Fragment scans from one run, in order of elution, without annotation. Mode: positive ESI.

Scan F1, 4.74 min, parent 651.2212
m/z          rel_int
337.0954     1.00
381.2525     0.62
473.1929     0.46
147.0197     0.37
337.2245     0.35
338.0973     0.26
337.2633     0.23
333.1953     0.22
335.2057     0.21
337.1891     0.16
382.2580     0.13
293.1583     0.13
338.2294     0.11
339.1714     0.11
321.1888     0.10
334.1986     0.10
339.2012     0.09
474.1967     0.09

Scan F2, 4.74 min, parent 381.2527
m/z          rel_int
381.2536     1.00
173.1111     0.48
199.1287     0.45
159.0949     0.30
225.1455     0.25
267.1970     0.25
379.2394     0.22
131.0619     0.19
169.0782     0.19
157.0787     0.18
379.1982     0.16
211.1288     0.16
185.1125     0.11
155.0611     0.09
147.0927     0.08
161.1103     0.07
109.0732     0.07
121.0777     0.07

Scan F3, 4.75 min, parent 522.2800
m/z          rel_int
337.2629     1.00
338.2658     0.27
172.9997     0.16
350.2588     0.14
154.9874     0.13
263.2218     0.12
184.0531     0.11
106.0218     0.10
88.0095      0.10
98.9551      0.10
95.0564      0.07
109.0740     0.06
81.0387      0.05
351.2610     0.04
121.0753     0.03
339.2698     0.03
245.2095     0.03
123.0909     0.03

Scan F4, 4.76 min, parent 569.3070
m/z          rel_int
337.2632     1.00
338.2667     0.26
154.9874     0.16
263.2227     0.08
313.2626     0.08
172.9996     0.08
98.9557      0.07
95.0562      0.06
81.0394      0.05
245.2122     0.05
123.0905     0.05
109.0736     0.04
339.2679     0.04

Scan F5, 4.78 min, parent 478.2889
m/z          rel_int
337.2634     1.00
338.2675     0.25
184.0533     0.21
95.0566      0.11
109.0736     0.08
81.0394      0.07
104.0783     0.05
263.2224     0.05
161.1105     0.05
306.2685     0.04
121.0751     0.04
339.2666     0.04
83.0555      0.04
97.0713      0.04
133.0769     0.03
147.0956     0.03
119.0582     0.03

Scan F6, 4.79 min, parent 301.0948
m/z          rel_int
167.0121     1.00
161.0373     0.42
133.0394     0.20
301.0945     0.11
299.2058     0.08
168.0166     0.07
155.0634     0.03

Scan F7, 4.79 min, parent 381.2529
m/z          rel_int
381.2522     1.00
379.2027     0.21
379.2794     0.04
121.0392     0.03
153.0313     0.03
159.0944     0.03
195.0815     0.03
79.0252      0.02
137.0709     0.02
149.1155     0.02
343.1052     0.02
267.0887     0.02
97.0357      0.02
91.0230      0.02
265.1234     0.02
123.0553     0.02
133.0729     0.02
135.0910     0.02

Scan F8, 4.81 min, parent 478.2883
m/z          rel_int
337.2632     1.00
338.2665     0.24
306.2673     0.17
95.0563      0.05
307.2705     0.05
263.2222     0.05
339.2700     0.04
154.9874     0.03

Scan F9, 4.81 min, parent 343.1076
m/z          rel_int
313.0591     1.00
343.1066     0.83
328.0826     0.80
310.0715     0.31
327.0753     0.21
314.0624     0.17
298.0706     0.14
299.0789     0.12
329.0864     0.11
285.0627     0.11
311.0746     0.08
309.0620     0.05
297.0616     0.05

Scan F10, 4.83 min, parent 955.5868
m/z          rel_int
337.2635     1.00
478.2875     0.97
479.2922     0.24
460.2756     0.24
520.3382     0.24
338.2668     0.23
542.3179     0.11
521.3391     0.08
461.2790     0.06
647.3880     0.06
263.2221     0.06
306.2704     0.06
104.0792     0.06
543.3221     0.06
417.2332     0.05
480.2964     0.05
483.2449     0.05
216.0458     0.04

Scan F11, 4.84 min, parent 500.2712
m/z          rel_int
313.2618     1.00
457.2256     0.75
314.2644     0.22
337.2614     0.17
154.9870     0.16
458.2311     0.15
439.2120     0.12
194.9830     0.11
172.9996     0.11
326.2568     0.10
239.2209     0.10
498.3612     0.08
109.0737     0.07
120.9392     0.07
497.2830     0.07
311.1507     0.07
453.2953     0.06
365.2034     0.06

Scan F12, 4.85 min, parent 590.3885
m/z          rel_int
138.0668     1.00
410.3193     0.46
126.0657     0.31
156.0787     0.26
380.3069     0.13
411.3226     0.12
139.0706     0.11
392.3064     0.10
374.2972     0.08
120.0542     0.06
94.0356      0.05
272.2444     0.05
157.0821     0.04
82.0344      0.03
572.3769     0.03
362.2944     0.03
108.0532     0.03
127.0689     0.03

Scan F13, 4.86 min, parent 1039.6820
m/z          rel_int
520.3367     1.00
184.0532     0.26
542.3189     0.26
521.3414     0.25
104.0788     0.20
1039.6790    0.10
483.2439     0.09
543.3224     0.08
522.3439     0.05
502.3227     0.05

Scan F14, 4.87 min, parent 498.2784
m/z          rel_int
313.2619     1.00
314.2653     0.21
154.9872     0.15
326.2578     0.10
172.9997     0.09
98.9557      0.08
496.3570     0.07
88.0093      0.06
236.1332     0.06
239.2202     0.05
327.2605     0.04
393.2303     0.03
95.0566      0.03

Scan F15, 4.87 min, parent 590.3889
m/z          rel_int
138.0670     1.00
410.3188     0.43
126.0658     0.35
156.0794     0.26
411.3232     0.12
380.3091     0.09
392.3076     0.09
139.0711     0.08
120.0545     0.08
588.3881     0.05
337.2638     0.05
272.2463     0.05
374.2957     0.04
572.3781     0.04
98.0681      0.04
94.0357      0.03
393.3093     0.03
82.0350      0.03

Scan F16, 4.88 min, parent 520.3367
m/z          rel_int
184.0530     1.00
104.0789     0.25
520.3364     0.12
124.9743     0.07
185.0557     0.07
337.2632     0.06
86.0665      0.06
502.3243     0.04

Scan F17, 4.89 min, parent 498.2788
m/z          rel_int
313.2622     1.00
495.3068     0.27
236.1328     0.25
314.2632     0.22
154.9874     0.15
496.3533     0.13
496.3067     0.12
326.2578     0.11
172.9997     0.08
408.2722     0.07
239.2204     0.05
98.9555      0.05
457.2299     0.04
184.0536     0.04
393.2332     0.04
95.0559      0.04
88.0096      0.04
478.3508     0.03

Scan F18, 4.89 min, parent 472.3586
m/z          rel_int
236.1329     1.00
472.3583     0.38
237.1365     0.14
454.3471     0.08
144.0788     0.05
455.3493     0.03

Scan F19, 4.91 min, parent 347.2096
m/z          rel_int
347.2091     1.00
147.0949     0.08
121.0741     0.06
81.0398      0.06
117.0429     0.06
125.0696     0.05
249.1680     0.05
111.0173     0.05
105.0421     0.05
95.0570      0.05
83.0185      0.05
147.0524     0.04
91.0248      0.04
79.0230      0.04
166.0777     0.04
173.1127     0.04
97.0378      0.04
215.1277     0.04

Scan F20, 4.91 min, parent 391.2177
m/z          rel_int
154.9886     1.00
98.9550      0.32
121.0741     0.31
157.0792     0.28
249.1497     0.27
135.0929     0.26
353.2618     0.25
223.1271     0.24
93.0401      0.23
107.0579     0.23
119.0593     0.23
315.2402     0.22
81.0392      0.20
97.0371      0.19
267.1587     0.18
371.2691     0.18
279.2177     0.17
95.0573      0.16

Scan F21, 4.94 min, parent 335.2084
m/z          rel_int
335.2086     1.00
153.0652     0.25
205.1015     0.17
317.1668     0.09
333.1918     0.05
91.0248      0.03
109.0744     0.03
133.0770     0.02
107.0585     0.02
119.0588     0.02
206.1042     0.02
93.0388      0.02
82.0439      0.02
318.1758     0.01
131.0643     0.01
121.0730     0.01
243.1255     0.01
201.0789     0.01

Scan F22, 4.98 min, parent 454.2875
m/z          rel_int
337.2631     1.00
338.2665     0.17
95.0564      0.13
313.2609     0.13
120.9394     0.10
109.0737     0.08
154.9881     0.08
98.9558      0.07
263.2217     0.07
81.0388      0.06
123.0912     0.05
133.0761     0.05
194.9835     0.04
135.0920     0.04
121.0752     0.04
161.1098     0.04
107.0579     0.04
119.0590     0.03

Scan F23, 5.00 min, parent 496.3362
m/z          rel_int
184.0531     1.00
104.0789     0.24
337.2630     0.14
496.3365     0.13
236.1330     0.12
154.9872     0.08
124.9744     0.06
185.0563     0.06
313.2620     0.06
478.3260     0.04
86.0663      0.04
263.2226     0.04
98.9558      0.04
338.2664     0.03

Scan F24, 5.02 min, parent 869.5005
m/z          rel_int
337.2634     1.00
263.2223     0.56
154.9876     0.43
338.2667     0.23
245.2106     0.19
417.2332     0.15
172.9998     0.12
264.2259     0.12
98.9556      0.06
418.2369     0.04
246.2141     0.04
339.2700     0.03
151.1248     0.03

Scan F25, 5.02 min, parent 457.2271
m/z          rel_int
457.2263     1.00
337.2631     0.56
194.9833     0.34
439.2156     0.15
377.2580     0.13
338.2664     0.13
120.9399     0.12
176.9708     0.06
359.2478     0.05
95.0571      0.04
109.0736     0.03
440.2190     0.03
81.0386      0.03
378.2600     0.03
339.2685     0.03
210.9505     0.02
93.0401      0.02
121.0759     0.02

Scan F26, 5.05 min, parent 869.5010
m/z          rel_int
337.2635     1.00
263.2222     0.55
154.9875     0.45
338.2665     0.23
245.2107     0.19
172.9996     0.13
417.2329     0.13
264.2256     0.12
98.9557      0.05
418.2369     0.04
246.2143     0.04
339.2701     0.03
95.0563      0.03
151.1251     0.03

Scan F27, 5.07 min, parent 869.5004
m/z          rel_int
337.2635     1.00
263.2224     0.57
154.9874     0.45
338.2665     0.25
245.2106     0.19
417.2330     0.15
172.9998     0.12
264.2260     0.11
98.9555      0.06
418.2356     0.04
151.1247     0.04
95.0565      0.04
246.2137     0.03

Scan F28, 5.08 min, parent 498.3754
m/z          rel_int
498.3748     1.00
236.1328     0.90
480.3639     0.19
237.1361     0.12
481.3672     0.07
144.0778     0.04

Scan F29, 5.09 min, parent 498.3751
m/z          rel_int
236.1329     1.00
498.3752     0.94
480.3639     0.19
237.1363     0.12
481.3673     0.06
144.0782     0.05

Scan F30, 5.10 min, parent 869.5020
m/z          rel_int
337.2637     1.00
263.2226     0.53
154.9878     0.40
338.2661     0.24
520.3568     0.21
245.2110     0.18
417.2335     0.16
172.9995     0.14
264.2257     0.13
433.2837     0.09
98.9559      0.08
285.2082     0.07
163.1262     0.06
147.0201     0.06
418.2366     0.06
286.2131     0.06
246.2134     0.05
521.3578     0.05

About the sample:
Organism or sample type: Phylloporus arenicola
Acquired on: impact HD
Material: mushroom fruiting body tissue
Setting: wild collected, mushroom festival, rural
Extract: methanol
Data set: Mount Pisgah Mushrooms 2019 Samples
Keywords: Mushrooms, Mount Pisgah
MassIVE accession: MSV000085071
